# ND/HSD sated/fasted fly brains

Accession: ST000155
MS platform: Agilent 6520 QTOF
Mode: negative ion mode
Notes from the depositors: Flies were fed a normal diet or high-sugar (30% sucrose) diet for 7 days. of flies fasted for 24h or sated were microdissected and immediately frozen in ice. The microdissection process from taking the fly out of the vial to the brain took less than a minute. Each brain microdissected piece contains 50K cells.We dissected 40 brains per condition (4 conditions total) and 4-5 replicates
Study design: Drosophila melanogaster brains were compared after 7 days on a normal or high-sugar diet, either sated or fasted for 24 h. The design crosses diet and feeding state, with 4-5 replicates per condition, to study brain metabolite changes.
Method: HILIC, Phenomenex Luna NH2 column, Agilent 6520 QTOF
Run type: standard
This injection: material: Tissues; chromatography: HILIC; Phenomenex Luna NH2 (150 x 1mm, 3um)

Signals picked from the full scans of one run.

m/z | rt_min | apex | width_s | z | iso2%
252.923 | 21.31 | 1.1e3 | 29 | - | -
137.027 | 21.31 | 1.1e3 | 8 | - | -
354.855 | 21.31 | 1.0e3 | 27 | - | -
342.970 | 21.31 | 8.4e2 | 11 | - | -
553.816 | 21.31 | 6.9e2 | 39 | - | -
551.823 | 21.31 | 6.6e2 | 14 | - | -
554.814 | 21.31 | 5.8e2 | 40 | - | -
536.807 | 21.33 | 1.4e3 | 52 | - | -
330.905 | 21.33 | 1.1e3 | 24 | - | -
517.850 | 21.33 | 1.0e3 | 15 | - | -
371.868 | 21.33 | 9.5e2 | 48 | - | -
431.839 | 21.33 | 7.8e2 | 8 | - | -
594.912 | 21.33 | 7.6e2 | 8 | - | -
253.020 | 21.33 | 7.0e2 | 11 | - | -
501.839 | 21.33 | 7.0e2 | 37 | - | -
399.867 | 21.33 | 6.4e2 | 16 | - | -
390.954 | 21.33 | 6.1e2 | 12 | - | -
558.062 | 21.33 | 6.0e2 | 35 | - | -
490.928 | 21.33 | 5.9e2 | 6 | - | -
734.770 | 21.33 | 5.5e2 | 18 | 1 | -
516.934 | 21.35 | 1.4e3 | 12 | - | -
586.925 | 21.35 | 1.3e3 | 11 | 1 | -
579.815 | 21.35 | 1.1e3 | 42 | - | -
248.973 | 21.35 | 1.0e3 | 14 | - | -
454.920 | 21.35 | 8.5e2 | 8 | - | -
195.049 | 21.35 | 8.4e2 | 13 | - | -
229.009 | 21.35 | 8.1e2 | 30 | - | -
532.892 | 21.35 | 7.4e2 | 8 | - | -
435.080 | 21.35 | 6.7e2 | 13 | - | -
431.832 | 21.35 | 6.0e2 | 33 | - | -
414.976 | 21.35 | 5.5e2 | 8 | - | -
551.042 | 21.36 | 1.4e3 | 8 | - | -
177.039 | 21.36 | 1.3e3 | 12 | - | -
359.982 | 21.36 | 1.3e3 | 10 | - | -
257.007 | 21.36 | 1.2e3 | 9 | - | -
464.955 | 21.36 | 9.9e2 | 9 | - | -
472.927 | 21.36 | 9.4e2 | 9 | - | -
318.978 | 21.36 | 9.4e2 | 10 | - | -
317.971 | 21.36 | 8.9e2 | 7 | - | -
152.931 | 21.36 | 7.0e2 | 28 | - | -
439.955 | 21.36 | 6.7e2 | 8 | - | -
301.014 | 21.36 | 6.2e2 | 6 | - | -
516.799 | 21.36 | 6.2e2 | 30 | - | -
760.764 | 21.36 | 6.1e2 | 23 | - | -
639.779 | 21.36 | 6.1e2 | 41 | - | -
420.946 | 21.36 | 5.8e2 | 10 | - | -
478.948 | 21.36 | 5.6e2 | 8 | - | -
560.804 | 21.36 | 5.6e2 | 23 | - | -
620.907 | 21.36 | 5.6e2 | 8 | - | -
214.916 | 21.38 | 1.3e3 | 17 | - | -
500.839 | 21.38 | 1.1e3 | 52 | - | -
329.028 | 21.38 | 1.1e3 | 21 | - | -
612.923 | 21.38 | 9.4e2 | 8 | - | -
314.971 | 21.38 | 8.5e2 | 11 | - | -
464.950 | 21.38 | 8.4e2 | 13 | - | -
96.971 | 21.38 | 8.4e2 | 12 | - | -
377.992 | 21.38 | 6.4e2 | 13 | - | -
682.797 | 21.38 | 5.7e2 | 15 | - | -
437.959 | 21.40 | 9.8e2 | 11 | - | -
260.917 | 21.40 | 8.7e2 | 17 | - | -
384.968 | 21.40 | 7.1e2 | 14 | - | -
541.932 | 21.40 | 6.6e2 | 9 | - | -
334.956 | 21.40 | 6.5e2 | 5 | - | -
390.867 | 21.40 | 6.1e2 | 12 | - | -
533.811 | 21.41 | 9.4e2 | 17 | - | -
317.890 | 21.41 | 6.1e2 | 6 | - | -
353.858 | 21.43 | 8.2e2 | 44 | - | -
171.138 | 21.43 | 6.9e2 | 19 | - | -
138.980 | 21.43 | 6.1e2 | 8 | - | -
520.849 | 21.43 | 5.7e2 | 10 | - | -
196.905 | 21.45 | 1.2e3 | 9 | - | -
1041.043 | 21.45 | 1.0e3 | 14 | - | -
519.849 | 21.45 | 1.0e3 | 25 | - | -
364.888 | 21.45 | 9.3e2 | 6 | - | -
416.871 | 21.45 | 8.6e2 | 28 | - | -
553.815 | 21.45 | 7.5e2 | 6 | - | -
174.057 | 21.45 | 7.0e2 | 27 | - | -
115.077 | 21.45 | 6.0e2 | 6 | - | -
499.843 | 21.45 | 5.6e2 | 35 | - | -
152.935 | 21.46 | 8.8e2 | 8 | - | -
441.874 | 21.50 | 7.9e2 | 18 | - | -
374.852 | 21.50 | 6.2e2 | 28 | - | -
983.998 | 21.50 | 6.1e2 | 37 | - | -
339.897 | 21.50 | 5.8e2 | 14 | - | -
138.939 | 21.51 | 1.0e3 | 19 | - | -
214.997 | 21.53 | 1.3e3 | 11 | - | -
283.265 | 21.55 | 5.5e2 | 20 | - | -
272.949 | 21.56 | 8.4e2 | 6 | - | -
168.964 | 21.56 | 7.7e2 | 6 | - | -
348.492 | 21.56 | 6.5e2 | 13 | - | -
276.931 | 21.56 | 5.7e2 | 9 | - | -
406.943 | 21.56 | 5.6e2 | 10 | - | -
426.023 | 21.58 | 1.3e3 | 15 | - | -
176.045 | 21.58 | 1.1e3 | 30 | - | -
73.031 | 21.58 | 9.7e2 | 16 | - | -
494.951 | 21.58 | 9.1e2 | 4 | - | -
983.991 | 21.58 | 6.6e2 | 19 | - | -
141.014 | 21.58 | 6.5e2 | 9 | - | -
285.098 | 21.58 | 5.8e2 | 19 | - | -
663.983 | 21.60 | 1.1e3 | 14 | - | -
143.108 | 21.60 | 8.6e2 | 39 | - | -
248.975 | 21.60 | 8.5e2 | 10 | - | -
554.922 | 21.60 | 8.4e2 | 16 | - | -
217.007 | 21.60 | 6.3e2 | 8 | - | -
761.052 | 21.60 | 5.4e2 | 7 | - | -
476.945 | 21.61 | 1.5e3 | 13 | 1 | -
155.060 | 21.61 | 9.7e2 | 80 | - | -
213.004 | 21.63 | 1.2e3 | 15 | - | -
228.977 | 21.63 | 1.2e3 | 9 | - | -
272.956 | 21.63 | 1.0e3 | 13 | - | -
408.013 | 21.63 | 1.0e3 | 12 | - | -
528.924 | 21.63 | 8.1e2 | 17 | - | -
695.929 | 21.63 | 6.8e2 | 13 | - | -
494.954 | 21.63 | 6.1e2 | 12 | - | -
213.000 | 21.65 | 1.1e3 | 17 | - | -
449.950 | 21.65 | 1.0e3 | 16 | - | -
158.928 | 21.65 | 5.6e2 | 13 | - | -
753.056 | 21.66 | 9.3e2 | 9 | - | -
309.663 | 21.66 | 6.0e2 | 12 | - | -
898.019 | 21.68 | 7.4e2 | 12 | - | -
842.026 | 21.68 | 6.7e2 | 14 | - | -
208.069 | 21.68 | 5.8e2 | 26 | - | -
697.994 | 21.70 | 6.2e2 | 13 | - | -
112.013 | 21.70 | 5.8e2 | 18 | - | -
290.965 | 21.71 | 7.5e2 | 11 | - | -
397.050 | 21.71 | 5.4e2 | 6 | - | -
196.038 | 21.73 | 1.0e3 | 7 | - | -
379.909 | 21.73 | 5.8e2 | 41 | - | -
431.112 | 21.73 | 5.5e2 | 6 | - | -
198.954 | 21.75 | 1.1e3 | 93 | - | -
417.096 | 21.75 | 9.1e2 | 13 | - | -
928.061 | 21.75 | 9.1e2 | 6 | - | -
442.867 | 21.75 | 8.6e2 | 43 | - | -
199.042 | 21.75 | 5.8e2 | 11 | - | -
455.969 | 21.76 | 9.2e2 | 9 | - | -
237.004 | 21.76 | 8.0e2 | 6 | - | -
255.234 | 21.78 | 1.0e3 | 55 | - | -
521.890 | 21.78 | 8.5e2 | 6 | - | -
600.866 | 21.78 | 7.4e2 | 8 | - | -
208.938 | 21.78 | 7.3e2 | 7 | - | -
362.916 | 21.78 | 5.7e2 | 8 | - | -
996.003 | 21.80 | 9.2e2 | 9 | - | -
348.926 | 21.80 | 7.9e2 | 11 | - | -
168.964 | 21.80 | 6.9e2 | 8 | - | -
287.964 | 21.81 | 1.3e3 | 7 | - | -
318.889 | 21.81 | 1.1e3 | 30 | - | -
372.866 | 21.81 | 9.3e2 | 27 | - | -
260.919 | 21.83 | 1.3e3 | 12 | - | -
186.986 | 21.83 | 1.0e3 | 15 | - | -
311.908 | 21.83 | 8.7e2 | 8 | - | -
330.909 | 21.83 | 7.8e2 | 16 | - | -
682.790 | 21.83 | 6.4e2 | 25 | - | -
312.905 | 21.85 | 1.4e3 | 6 | - | -
956.975 | 21.85 | 8.6e2 | 20 | - | -
358.879 | 21.85 | 7.5e2 | 15 | - | -
96.970 | 21.86 | 1.1e3 | 16 | - | -
436.927 | 21.86 | 9.8e2 | 18 | - | -
176.045 | 21.86 | 9.5e2 | 73 | - | -
499.844 | 21.88 | 6.5e2 | 8 | - | -
339.896 | 21.88 | 5.6e2 | 11 | - | -
272.881 | 21.90 | 9.6e2 | 28 | - | -
134.973 | 21.90 | 7.7e2 | 15 | - | -
657.791 | 21.90 | 5.6e2 | 27 | - | -
123.035 | 21.90 | 5.6e2 | 21 | - | -
272.885 | 21.91 | 1.2e3 | 14 | - | -
514.899 | 21.91 | 1.1e3 | 10 | - | -
196.977 | 21.91 | 8.9e2 | 8 | - | -
252.923 | 21.91 | 7.2e2 | 17 | - | -
248.972 | 21.93 | 5.9e2 | 24 | - | -
342.940 | 21.95 | 1.4e3 | 11 | - | -
137.936 | 21.95 | 1.4e3 | 48 | - | -
309.505 | 21.95 | 9.8e2 | 14 | - | -
420.918 | 21.95 | 9.1e2 | 15 | - | -
574.870 | 21.95 | 7.6e2 | 15 | - | -
283.263 | 21.95 | 5.6e2 | 12 | - | -
1041.042 | 21.96 | 1.0e3 | 48 | - | -
255.230 | 21.96 | 7.4e2 | 23 | - | -
314.889 | 21.96 | 6.2e2 | 17 | - | -
364.889 | 21.96 | 5.9e2 | 7 | - | -
514.906 | 21.98 | 8.5e2 | 8 | - | -
1030.015 | 21.98 | 8.3e2 | 54 | - | -
134.970 | 21.98 | 7.6e2 | 6 | - | -
499.840 | 21.98 | 6.5e2 | 7 | - | -
358.882 | 22.00 | 8.7e2 | 18 | - | -
416.871 | 22.00 | 7.1e2 | 15 | - | -
276.931 | 22.00 | 7.0e2 | 6 | - | -
354.857 | 22.00 | 6.8e2 | 17 | - | -
537.804 | 22.00 | 5.6e2 | 10 | - | -
259.921 | 22.01 | 1.4e3 | 38 | - | -
196.906 | 22.01 | 1.1e3 | 13 | - | -
364.886 | 22.01 | 7.6e2 | 16 | - | -
339.894 | 22.01 | 6.0e2 | 14 | - | -
271.880 | 22.01 | 5.9e2 | 27 | - | -
622.816 | 22.01 | 5.7e2 | 10 | - | -
552.813 | 22.03 | 1.2e3 | 23 | - | -
167.021 | 22.03 | 1.0e3 | 16 | - | -
254.907 | 22.03 | 1.0e3 | 34 | - | -
176.980 | 22.03 | 9.4e2 | 37 | - | -
415.873 | 22.03 | 9.2e2 | 24 | - | -
455.836 | 22.03 | 8.9e2 | 19 | - | -
596.818 | 22.03 | 8.8e2 | 5 | - | -
173.077 | 22.05 | 1.2e3 | 15 | - | -
490.805 | 22.05 | 8.2e2 | 28 | - | -
295.889 | 22.05 | 5.9e2 | 22 | - | -
188.902 | 22.05 | 5.5e2 | 5 | - | -
554.819 | 22.05 | 5.5e2 | 14 | - | -
134.973 | 22.06 | 6.9e2 | 6 | - | -
432.827 | 22.06 | 5.7e2 | 31 | - | -
260.918 | 22.08 | 1.0e3 | 22 | - | -
362.047 | 22.10 | 6.6e2 | 14 | - | -
253.025 | 22.10 | 5.7e2 | 10 | - | -
212.913 | 22.11 | 9.7e2 | 27 | - | -
141.017 | 22.11 | 7.1e2 | 70 | - | -
383.898 | 22.11 | 6.3e2 | 12 | - | -
174.057 | 22.11 | 6.1e2 | 13 | - | -
353.859 | 22.13 | 8.8e2 | 30 | - | -
330.911 | 22.13 | 8.4e2 | 16 | - | -
208.071 | 22.13 | 6.2e2 | 34 | - | -
253.020 | 22.13 | 6.0e2 | 20 | - | -
168.971 | 22.13 | 5.7e2 | 7 | - | -
441.869 | 22.15 | 7.5e2 | 7 | - | -
216.911 | 22.15 | 5.6e2 | 8 | - | -
330.906 | 22.16 | 9.3e2 | 20 | - | -
270.935 | 22.16 | 8.4e2 | 7 | - | -
236.915 | 22.16 | 6.2e2 | 8 | - | -
382.896 | 22.18 | 1.4e3 | 16 | - | -
228.943 | 22.18 | 7.4e2 | 9 | - | -
329.029 | 22.18 | 6.8e2 | 42 | - | -
505.883 | 22.18 | 5.7e2 | 13 | - | -
425.908 | 22.18 | 5.6e2 | 6 | - | -
376.915 | 22.20 | 7.0e2 | 6 | - | -
436.877 | 22.20 | 6.9e2 | 8 | - | -
188.956 | 22.20 | 6.9e2 | 12 | - | -
276.928 | 22.20 | 6.6e2 | 9 | - | -
276.878 | 22.20 | 6.0e2 | 22 | - | -
204.925 | 22.20 | 5.7e2 | 10 | - | -
348.925 | 22.21 | 1.3e3 | 11 | 1 | -
556.857 | 22.21 | 1.0e3 | 25 | - | -
394.921 | 22.21 | 9.7e2 | 7 | - | -
460.871 | 22.21 | 9.3e2 | 17 | - | -
177.040 | 22.21 | 5.8e2 | 23 | - | -
760.769 | 22.21 | 5.5e2 | 10 | - | -
504.880 | 22.23 | 1.1e3 | 12 | - | -
171.140 | 22.23 | 5.9e2 | 19 | - | -
168.974 | 22.26 | 6.8e2 | 9 | - | -
497.898 | 22.26 | 6.5e2 | 25 | - | -
138.937 | 22.31 | 1.4e3 | 24 | - | -
480.886 | 22.31 | 1.0e3 | 16 | - | -
496.899 | 22.31 | 9.8e2 | 12 | - | -
114.926 | 22.33 | 1.1e3 | 101 | - | -
330.904 | 22.33 | 1.0e3 | 31 | - | -
983.994 | 22.33 | 5.9e2 | 10 | - | -
638.784 | 22.35 | 1.1e3 | 37 | - | -
150.937 | 22.35 | 9.3e2 | 19 | - | -
612.792 | 22.35 | 9.0e2 | 6 | - | -
287.912 | 22.35 | 7.3e2 | 8 | - | -
192.023 | 22.35 | 5.9e2 | 12 | - | -
254.957 | 22.36 | 6.6e2 | 10 | - | -
379.905 | 22.36 | 6.2e2 | 11 | - | -
272.878 | 22.38 | 1.0e3 | 11 | - | -
353.862 | 22.38 | 5.9e2 | 11 | - | -
517.852 | 22.40 | 1.3e3 | 43 | - | -
520.843 | 22.40 | 6.9e2 | 13 | - | -
595.794 | 22.40 | 5.9e2 | 11 | - | -
167.022 | 22.41 | 6.4e2 | 6 | - | -
196.906 | 22.43 | 1.2e3 | 20 | - | -
364.890 | 22.43 | 9.6e2 | 24 | - | -
171.138 | 22.43 | 7.9e2 | 37 | - | -
1030.005 | 22.43 | 7.8e2 | 9 | - | -
596.812 | 22.43 | 7.0e2 | 6 | - | -
197.041 | 22.45 | 1.1e3 | 19 | - | -
253.017 | 22.45 | 6.4e2 | 15 | - | -
313.899 | 22.45 | 5.6e2 | 8 | - | -
374.854 | 22.46 | 1.1e3 | 48 | - | -
150.940 | 22.46 | 8.5e2 | 11 | - | -
362.051 | 22.46 | 7.1e2 | 38 | - | -
655.791 | 22.46 | 7.0e2 | 6 | - | -
537.807 | 22.46 | 6.4e2 | 15 | - | -
332.895 | 22.46 | 5.6e2 | 10 | - | -
276.883 | 22.48 | 6.9e2 | 12 | - | -
595.784 | 22.48 | 6.8e2 | 8 | - | -
554.809 | 22.48 | 6.0e2 | 7 | - | -
478.872 | 22.50 | 8.2e2 | 10 | - | -
708.772 | 22.50 | 5.7e2 | 14 | - | -
329.033 | 22.50 | 5.5e2 | 11 | - | -
519.847 | 22.51 | 1.2e3 | 51 | - | -
276.932 | 22.51 | 7.6e2 | 7 | - | -
254.957 | 22.51 | 7.2e2 | 4 | - | -
491.800 | 22.51 | 5.8e2 | 19 | - | -
413.856 | 22.53 | 1.0e3 | 15 | - | -
168.963 | 22.53 | 6.5e2 | 33 | - | -
435.088 | 22.56 | 7.0e2 | 14 | - | -
492.798 | 22.56 | 6.0e2 | 9 | - | -
212.913 | 22.58 | 9.3e2 | 16 | - | -
596.804 | 22.58 | 8.7e2 | 17 | - | -
435.081 | 22.58 | 6.6e2 | 9 | - | -
380.906 | 22.60 | 1.3e3 | 97 | - | -
371.868 | 22.60 | 1.0e3 | 54 | - | -
537.802 | 22.60 | 6.8e2 | 8 | - | -
431.830 | 22.61 | 6.4e2 | 16 | - | -
198.956 | 22.61 | 5.9e2 | 9 | - | -
658.786 | 22.63 | 6.7e2 | 7 | 1 | -
329.029 | 22.63 | 6.3e2 | 9 | - | -
621.826 | 22.63 | 5.7e2 | 18 | - | -
377.996 | 22.63 | 5.5e2 | 6 | - | -
197.038 | 22.65 | 1.1e3 | 8 | - | -
196.904 | 22.65 | 8.2e2 | 5 | - | -
294.993 | 22.66 | 9.4e2 | 18 | - | -
176.984 | 22.66 | 6.5e2 | 7 | - | -
465.976 | 22.66 | 6.2e2 | 6 | - | -
285.043 | 22.66 | 6.0e2 | 8 | - | -
614.786 | 22.66 | 5.5e2 | 27 | - | -
630.786 | 22.68 | 6.0e2 | 25 | - | -
177.043 | 22.68 | 5.9e2 | 9 | - | -
314.900 | 22.70 | 8.3e2 | 29 | - | -
683.787 | 22.70 | 5.9e2 | 25 | 1 | -
558.061 | 22.70 | 5.6e2 | 46 | - | -
208.071 | 22.71 | 9.9e2 | 22 | - | -
431.838 | 22.71 | 7.9e2 | 12 | - | -
525.980 | 22.73 | 1.2e3 | 13 | - | -
640.780 | 22.73 | 8.2e2 | 14 | - | -
603.956 | 22.73 | 6.8e2 | 7 | - | -
259.024 | 22.73 | 6.4e2 | 11 | - | -
253.022 | 22.73 | 6.2e2 | 18 | - | -
260.922 | 22.75 | 1.1e3 | 13 | - | -
658.797 | 22.75 | 7.5e2 | 9 | - | -
589.960 | 22.75 | 6.6e2 | 11 | - | -
329.035 | 22.75 | 6.3e2 | 17 | - | -
838.744 | 22.75 | 6.1e2 | 25 | 1 | -
276.929 | 22.75 | 5.9e2 | 9 | - | -
408.011 | 22.76 | 1.3e3 | 13 | - | -
563.969 | 22.76 | 1.2e3 | 7 | - | -
607.972 | 22.76 | 1.2e3 | 11 | 1 | -
353.858 | 22.76 | 1.0e3 | 18 | - | -
366.936 | 22.76 | 9.2e2 | 13 | - | -
432.833 | 22.76 | 7.6e2 | 71 | - | -
529.999 | 22.76 | 6.6e2 | 11 | - | -
637.938 | 22.76 | 6.5e2 | 14 | - | -
520.847 | 22.78 | 1.5e3 | 29 | - | -
197.040 | 22.78 | 1.3e3 | 29 | - | -
413.873 | 22.78 | 1.2e3 | 12 | - | -
685.951 | 22.78 | 1.1e3 | 11 | 1 | -
340.940 | 22.78 | 1.1e3 | 10 | - | -
252.925 | 22.78 | 9.8e2 | 14 | - | -
637.791 | 22.78 | 9.4e2 | 14 | - | -
737.932 | 22.78 | 8.9e2 | 12 | - | -
541.956 | 22.78 | 8.0e2 | 14 | - | -
253.018 | 22.78 | 7.6e2 | 20 | - | -
379.906 | 22.78 | 6.8e2 | 9 | - | -
641.938 | 22.78 | 6.7e2 | 10 | - | -
418.917 | 22.78 | 6.2e2 | 11 | - | -
762.765 | 22.78 | 5.4e2 | 28 | - | -
467.978 | 22.80 | 1.0e3 | 12 | - | -
684.790 | 22.80 | 6.0e2 | 19 | - | -
295.886 | 22.80 | 5.5e2 | 12 | - | -
390.866 | 22.81 | 7.3e2 | 25 | - | -
134.974 | 22.81 | 6.6e2 | 13 | - | -
681.793 | 22.81 | 6.2e2 | 27 | - | -
838.751 | 22.81 | 5.7e2 | 12 | - | -
413.825 | 22.83 | 1.3e3 | 13 | - | -
415.870 | 22.83 | 1.2e3 | 16 | - | -
596.808 | 22.83 | 1.2e3 | 21 | - | -
354.855 | 22.83 | 1.1e3 | 40 | - | -
516.800 | 22.83 | 9.1e2 | 11 | - | -
275.881 | 22.85 | 8.1e2 | 12 | - | -
658.789 | 22.85 | 7.2e2 | 12 | - | -
735.770 | 22.85 | 5.8e2 | 22 | - | -
233.043 | 22.86 | 9.1e2 | 10 | - | -
322.930 | 22.86 | 8.8e2 | 12 | - | -
491.802 | 22.86 | 6.1e2 | 21 | - | -
716.758 | 22.86 | 6.0e2 | 6 | 1 | -
561.816 | 22.86 | 5.8e2 | 9 | - | -
176.978 | 22.88 | 6.7e2 | 9 | - | -
332.896 | 22.88 | 6.3e2 | 7 | - | -
198.951 | 22.90 | 5.9e2 | 7 | - | -
400.887 | 22.93 | 5.4e2 | 5 | - | -
276.932 | 22.95 | 6.5e2 | 17 | - | -
413.856 | 22.96 | 1.2e3 | 9 | - | -
330.900 | 22.96 | 9.4e2 | 14 | - | -
287.911 | 22.96 | 6.2e2 | 16 | - | -
672.752 | 22.96 | 6.1e2 | 40 | - | -
492.804 | 22.96 | 5.9e2 | 19 | - | -
350.855 | 22.98 | 6.1e2 | 12 | - | -
141.017 | 23.00 | 6.4e2 | 19 | - | -
186.979 | 23.01 | 1.1e3 | 9 | - | -
252.922 | 23.01 | 6.4e2 | 21 | - | -
235.921 | 23.01 | 6.0e2 | 7 | - | -
155.061 | 23.03 | 8.9e2 | 30 | - | -
198.954 | 23.03 | 8.0e2 | 8 | - | -
560.811 | 23.03 | 7.8e2 | 9 | - | -
329.029 | 23.05 | 8.5e2 | 27 | - | -
716.767 | 23.06 | 6.0e2 | 8 | - | -
212.911 | 23.08 | 1.0e3 | 8 | - | -
554.816 | 23.08 | 7.7e2 | 34 | - | -
212.917 | 23.10 | 9.7e2 | 29 | - | -
332.889 | 23.10 | 6.1e2 | 13 | - | -
255.232 | 23.11 | 9.6e2 | 26 | - | -
477.842 | 23.13 | 1.4e3 | 9 | - | -
371.866 | 23.15 | 1.3e3 | 21 | - | -
270.934 | 23.15 | 1.0e3 | 13 | - | -
